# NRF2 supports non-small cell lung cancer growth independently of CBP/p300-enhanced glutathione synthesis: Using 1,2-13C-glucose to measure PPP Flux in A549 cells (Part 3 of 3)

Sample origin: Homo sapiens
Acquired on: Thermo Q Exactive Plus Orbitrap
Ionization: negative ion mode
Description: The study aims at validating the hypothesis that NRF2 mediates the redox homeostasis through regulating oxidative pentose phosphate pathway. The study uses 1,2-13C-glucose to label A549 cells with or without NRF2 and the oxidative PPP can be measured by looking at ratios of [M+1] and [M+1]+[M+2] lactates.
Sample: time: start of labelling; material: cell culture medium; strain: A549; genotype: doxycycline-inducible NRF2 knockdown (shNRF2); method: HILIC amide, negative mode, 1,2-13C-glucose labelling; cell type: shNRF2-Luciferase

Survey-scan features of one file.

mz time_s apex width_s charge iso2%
116.923 340 1.7e5 14 - -
60.031 340 1.7e5 3 - -
155.063 340 1.2e5 3 - -
96.968 341 1.6e6 4 - -
389.063 341 1.1e5 2 - -
348.043 341 2.5e5 60 - -
125.899 341 2.3e5 3 - -
134.046 342 8.5e5 2 - -
116.886 342 1.5e5 3 - -
120.021 342 1.8e5 5 - -
354.086 342 1.1e5 11 - -
116.933 343 5.2e5 2 - -
134.046 343 8.4e5 2 - -
116.968 343 1.5e5 3 - -
310.648 343 9.6e4 6 - -
116.923 344 1.3e5 8 - -
155.063 344 1.2e5 3 - -
155.007 344 1.4e5 17 - -
94.979 344 1.4e6 5 1 -
125.899 344 2.9e5 4 - -
96.968 345 1.5e6 4 - -
120.021 345 1.2e5 3 - -
116.933 345 4.8e5 2 - -
116.886 345 1.4e5 3 - -
114.935 345 1.0e6 15 - -
372.069 345 9.7e4 6 - -
134.046 346 8.8e5 3 - -
76.969 346 1.4e5 6 - -
137.026 346 1.0e5 6 - -
116.968 347 1.3e5 3 - -
116.933 347 4.5e5 2 - -
60.031 347 1.6e5 4 - -
155.063 347 1.1e5 4 - -
60.019 347 2.1e5 1 - -
99.925 347 1.7e5 7 - -
94.979 348 1.4e6 1 - -
96.968 348 1.5e6 12 - -
125.899 348 2.7e5 2 - -
268.130 348 1.1e5 16 - -
425.124 348 2.9e5 27 1 -
116.886 348 1.2e5 3 - -
226.876 349 9.7e4 7 - -
94.979 349 1.4e6 1 - -
327.087 349 1.3e5 30 - -
116.933 349 4.5e5 2 - -
173.104 350 2.9e5 18 - -
94.979 350 1.3e6 2 - -
125.899 350 2.7e5 2 - -
369.097 350 1.5e5 28 - -
116.968 350 1.0e5 3 - -
328.071 351 1.2e5 23 - -
155.063 351 1.1e5 3 - -
94.979 352 1.4e6 4 - -
133.013 352 2.6e5 38 - -
302.055 352 1.7e5 22 - -
154.938 352 1.2e5 3 - -
94.979 352 1.3e6 1 - -
398.124 352 3.8e5 29 - -
123.901 353 9.2e5 26 - -
125.899 353 3.2e5 6 - -
469.161 353 1.6e5 18 - -
155.063 353 1.1e5 5 - -
224.989 356 5.7e5 12 - -
134.046 356 8.1e5 3 - -
170.045 356 9.9e4 7 - -
116.933 356 3.8e5 1 - -
127.896 356 1.4e5 32 - -
327.003 357 1.5e5 13 - -
154.940 357 9.5e4 2 - -
116.933 358 4.4e5 2 - -
186.076 358 1.8e5 19 - -
62.003 358 1.7e5 3 - -
155.063 358 1.1e5 3 - -
94.979 358 1.3e6 6 - -
125.899 359 3.0e5 4 - -
116.933 360 4.7e5 2 - -
125.899 360 2.4e5 2 - -
96.968 361 1.5e6 3 - -
154.996 361 1.3e5 24 - -
226.876 361 9.3e4 3 - -
116.968 361 1.4e5 3 - -
155.063 361 1.2e5 3 - -
306.251 361 1.0e5 2 - -
566.599 361 9.8e4 4 - -
94.979 362 1.5e6 4 - -
134.046 362 8.8e5 5 - -
125.899 362 2.0e5 2 - -
137.026 363 9.4e4 10 - -
94.979 363 1.4e6 2 - -
114.935 363 1.0e6 4 - -
116.933 363 5.0e5 14 - -
116.923 363 1.6e5 6 - -
388.813 363 1.2e5 3 - -
377.062 364 6.2e5 32 - -
95.951 364 2.0e5 30 - -
116.968 364 1.6e5 3 - -
60.031 364 1.6e5 3 - -
155.063 364 1.2e5 3 - -
365.556 364 2.5e5 19 - -
125.899 364 2.2e5 3 - -
288.040 364 1.5e5 2 - -
94.979 365 1.5e6 4 - -
114.935 365 1.1e6 2 - -
511.091 365 1.6e5 6 - -
388.562 365 1.2e5 7 2 -
324.914 365 1.0e5 18 - -
228.370 365 9.5e4 4 - -
384.724 365 1.5e5 3 - -
112.954 365 1.7e5 14 - -
306.452 365 1.2e5 8 - -
142.019 366 3.2e5 30 - -
383.568 366 1.8e5 3 - -
325.184 366 1.3e5 28 - -
125.899 366 2.3e5 2 - -
114.935 366 1.0e6 1 - -
383.317 366 2.7e5 6 - -
172.965 366 9.5e4 5 - -
155.063 367 1.2e5 5 - -
566.097 367 1.0e5 8 - -
99.924 367 2.6e5 14 - -
377.731 367 2.4e5 2 - -
217.011 367 1.8e5 33 - -
283.046 367 1.1e5 4 - -
116.968 368 1.7e5 5 - -
76.969 368 1.4e5 12 - -
376.734 368 1.2e5 3 - -
96.968 369 1.5e6 8 - -
94.979 369 1.4e6 1 - -
134.046 369 9.0e5 4 - -
123.901 369 6.4e5 2 - -
365.054 369 4.6e5 41 - -
125.899 369 2.4e5 3 - -
282.545 369 2.2e5 7 - -
173.031 369 9.5e4 4 - -
383.066 369 2.9e5 15 - -
116.923 369 1.7e5 15 - -
511.425 369 1.4e5 2 - -
172.949 369 1.2e5 14 - -
76.969 369 1.5e5 2 - -
116.886 370 1.8e5 3 - -
114.935 370 9.5e5 2 - -
134.046 370 9.3e5 3 - -
136.990 370 6.2e5 42 - -
61.019 370 1.6e5 4 - -
288.291 370 9.3e4 3 - -
96.968 371 1.4e6 6 - -
172.965 371 1.1e5 7 - -
386.669 371 9.6e4 2 - -
377.396 371 4.9e5 14 - -
155.007 371 1.4e5 44 - -
228.370 371 1.0e5 2 - -
137.026 371 9.8e4 4 - -
125.899 371 2.1e5 3 - -
116.968 371 1.7e5 3 - -
155.063 371 1.2e5 3 - -
384.389 372 2.1e5 6 - -
125.898 372 1.6e5 5 - -
282.795 374 1.7e5 2 - -
61.019 374 1.3e5 2 - -
60.019 374 2.6e5 3 - -
174.933 374 9.5e4 9 - -
94.979 375 1.6e6 3 - -
134.046 375 9.4e5 3 - -
116.968 375 1.7e5 5 - -
60.031 375 1.7e5 5 - -
172.964 375 1.2e5 10 - -
125.899 375 2.1e5 5 - -
155.063 375 1.3e5 3 - -
76.969 375 1.9e5 5 - -
172.949 375 1.0e5 3 - -
173.030 375 9.9e4 5 - -
94.979 376 1.5e6 3 1 -
134.046 377 8.7e5 3 - -
116.933 377 4.9e5 9 - -
99.924 377 2.1e5 3 - -
76.969 377 1.6e5 1 - -
511.425 377 1.4e5 2 - -
328.046 377 1.3e5 16 - -
61.019 377 1.7e5 3 - -
114.933 378 1.1e6 2 - -
137.026 378 1.0e5 6 - -
61.971 378 2.4e5 2 - -
116.886 378 1.7e5 4 - -
172.884 378 9.8e4 3 - -
164.512 378 9.4e4 15 - -
123.901 379 6.0e5 5 - -
125.899 379 2.1e5 2 - -
116.923 379 1.6e5 12 - -
364.562 379 1.2e5 6 - -
142.016 380 1.8e5 14 - -
120.021 380 1.7e5 12 - -
76.969 380 1.6e5 4 - -
172.965 380 1.1e5 11 - -
96.968 381 1.4e6 9 - -
134.046 381 9.8e5 2 - -
125.899 381 2.1e5 6 - -
116.886 381 1.8e5 3 - -
217.011 381 1.8e5 22 - -
154.938 381 1.3e5 3 - -
252.924 381 1.0e5 15 - -
389.064 381 9.8e4 2 - -
76.969 382 1.5e5 3 - -
99.924 382 1.9e5 1 - -
116.968 382 1.7e5 2 - -
155.063 382 1.3e5 5 - -
173.030 382 1.0e5 5 - -
288.040 383 1.6e5 5 - -
376.734 383 9.3e4 2 - -
169.876 384 1.1e5 8 - -
154.940 384 9.8e4 2 - -
78.958 384 2.4e5 35 - -
116.968 384 1.7e5 3 - -
60.031 384 1.6e5 2 - -
410.083 384 1.2e5 5 - -
99.924 384 2.0e5 7 - -
123.901 385 5.7e5 25 - -
94.979 385 1.5e6 4 - -
116.886 386 1.7e5 2 - -
125.899 386 2.1e5 5 - -
114.019 386 1.0e5 16 - -
96.968 386 1.4e6 4 - -
76.969 387 1.5e5 1 - -
172.965 387 1.1e5 5 - -
94.979 387 1.5e6 2 - -
116.968 387 1.6e5 3 - -
137.026 387 9.5e4 1 - -
96.968 388 1.3e6 1 - -
116.886 388 1.8e5 2 - -
172.883 388 1.0e5 3 - -
96.968 389 1.4e6 1 - -
154.996 389 1.1e5 5 - -
288.291 389 1.4e5 5 - -
243.368 390 1.5e5 6 - -
173.031 390 9.6e4 2 - -
125.899 390 1.9e5 5 - -
134.046 390 1.1e6 8 - -
116.923 390 1.6e5 6 - -
116.887 391 1.8e5 2 - -
96.968 391 1.3e6 3 - -
116.969 391 1.4e5 1 - -
376.734 391 1.0e5 8 - -
154.940 391 1.0e5 3 - -
94.979 391 1.5e6 3 - -
243.033 391 3.8e5 20 - -
383.568 391 1.7e5 1 - -
362.399 391 1.1e5 8 - -
116.968 392 1.6e5 5 - -
60.031 392 1.5e5 5 - -
155.063 392 1.3e5 5 - -
173.030 392 1.0e5 3 - -
125.899 392 2.1e5 2 - -
120.021 392 1.6e5 10 - -
99.924 393 2.0e5 7 - -
155.007 393 1.5e5 35 - -
172.964 393 1.2e5 10 - -
388.562 393 1.1e5 14 - -
116.886 393 1.6e5 3 - -
76.969 393 1.4e5 3 - -
96.968 393 1.2e6 1 - -
172.884 393 1.0e5 5 - -
94.979 394 1.5e6 1 1 4
134.046 394 1.1e6 4 - -
116.924 394 1.5e5 6 - -
137.026 394 1.0e5 8 - -
154.996 394 9.7e4 2 - -
155.064 395 1.3e5 3 - -
173.031 395 9.6e4 3 - -
114.934 395 1.1e6 12 - -
134.046 395 1.1e6 1 - -
94.979 396 1.6e6 3 - -
116.933 396 4.3e5 20 - -
125.899 396 1.6e5 3 - -
217.011 396 1.5e5 4 - -
116.887 396 1.6e5 3 - -
116.969 396 1.4e5 1 - -
172.964 396 1.2e5 16 - -
96.968 397 1.3e6 5 - -
116.968 397 1.7e5 5 - -
60.031 397 1.6e5 2 - -
155.063 397 1.3e5 3 - -
173.030 397 1.1e5 3 - -
172.949 397 1.3e5 25 - -
76.969 398 1.5e5 5 - -
154.996 398 1.1e5 2 - -
125.899 398 1.5e5 3 - -
116.886 399 1.8e5 2 - -
172.883 399 1.2e5 3 - -
99.924 399 2.3e5 4 - -
94.979 399 1.5e6 4 1 -
116.968 400 1.6e5 3 - -
155.063 400 1.3e5 3 - -
173.030 400 1.0e5 3 - -
137.026 400 1.0e5 4 - -
125.899 400 1.9e5 3 - -
134.046 401 1.2e6 6 - -
99.924 402 2.2e5 2 - -
109.040 402 1.1e5 2 - -
383.317 403 2.2e5 2 - -
76.969 403 1.7e5 3 - -
96.968 403 1.2e6 5 - -
114.933 403 1.1e6 11 - -
125.899 403 1.4e5 3 - -
116.886 403 1.8e5 5 - -
154.938 403 1.4e5 5 - -
136.990 404 6.1e5 11 - -
99.925 405 2.0e5 4 - -
76.969 405 1.6e5 3 - -
116.968 405 1.6e5 4 - -
155.063 405 1.2e5 4 - -
173.031 405 1.1e5 4 - -
383.568 405 1.0e5 2 - -
428.838 406 1.3e5 20 - -
134.046 406 1.2e6 2 - -
123.901 406 4.9e5 3 - -
116.923 406 1.6e5 13 - -
96.968 406 1.1e6 3 - -
116.886 407 1.7e5 4 - -
125.899 407 1.7e5 5 - -
60.001 407 1.6e5 4 - -
134.046 407 1.3e6 2 - -
76.969 407 1.5e5 2 - -
60.019 407 2.3e5 1 - -
137.026 408 1.1e5 7 - -
217.011 408 1.9e5 7 - -
172.964 408 1.3e5 65 - -
123.901 408 5.0e5 23 - -
116.924 409 1.7e5 10 - -
134.046 409 1.4e6 2 - -
95.979 409 1.1e5 6 - -
116.968 409 1.8e5 3 - -
76.969 410 1.6e5 1 - -
60.031 410 1.5e5 3 - -
155.063 410 1.3e5 3 - -
173.031 410 1.1e5 3 - -
125.899 410 1.8e5 5 - -
61.020 410 1.1e5 2 - -
99.924 411 2.4e5 5 - -
116.886 411 1.8e5 2 - -
94.979 412 1.8e6 8 - -
116.923 412 1.5e5 3 - -
125.899 412 1.8e5 3 - -
172.949 412 1.3e5 21 - -
137.026 412 1.1e5 7 - -
134.046 413 1.3e6 3 - -
76.969 413 1.6e5 2 - -
173.031 413 1.1e5 3 - -
155.063 413 1.4e5 3 - -
194.914 414 9.5e4 2 - -
76.969 415 1.6e5 2 - -
61.019 415 1.5e5 3 - -
134.046 416 1.4e6 4 - -
217.011 416 1.7e5 9 - -
96.968 416 9.5e5 3 - -
116.968 416 1.7e5 3 - -
60.031 416 1.6e5 3 - -
155.063 416 1.3e5 3 - -
173.031 416 1.1e5 3 - -
288.040 416 9.8e4 3 - -
282.545 417 1.7e5 4 - -
137.026 417 1.3e5 3 - -
94.979 417 1.6e6 3 - -
136.990 417 5.9e5 7 - -
80.973 417 1.0e5 6 - -
116.886 418 1.7e5 3 - -
60.019 418 2.0e5 4 - -
116.923 418 1.6e5 6 - -
60.001 418 1.5e5 3 - -
125.899 419 1.7e5 4 - -
96.968 419 9.3e5 9 - -
282.796 419 1.2e5 2 - -
116.968 419 1.7e5 6 - -
383.568 419 1.2e5 2 - -
109.941 419 1.1e5 18 - -
134.046 420 1.4e6 3 - -
155.063 420 1.4e5 5 - -
173.031 420 1.2e5 3 - -
76.969 420 1.6e5 2 - -
125.899 420 1.5e5 2 - -
116.924 420 1.6e5 3 - -
116.924 421 1.5e5 3 - -
99.925 422 2.1e5 9 - -
134.046 422 1.5e6 3 - -
116.923 422 1.7e5 7 - -
125.899 422 1.4e5 3 - -
172.950 422 1.3e5 12 - -
118.926 423 6.7e5 68 - -
134.046 424 1.3e6 2 - -
120.015 424 2.1e5 86 - -
137.026 424 1.2e5 8 - -
384.390 424 9.6e4 3 - -
116.923 424 1.7e5 4 - -
172.951 425 1.1e5 2 - -
99.924 425 2.3e5 6 - -
116.968 425 1.7e5 3 - -
94.979 425 1.6e6 4 - -
155.063 425 1.3e5 3 - -
173.031 425 1.2e5 3 - -
76.969 425 1.9e5 6 - -
116.886 426 1.7e5 2 - -
76.969 427 1.7e5 3 - -
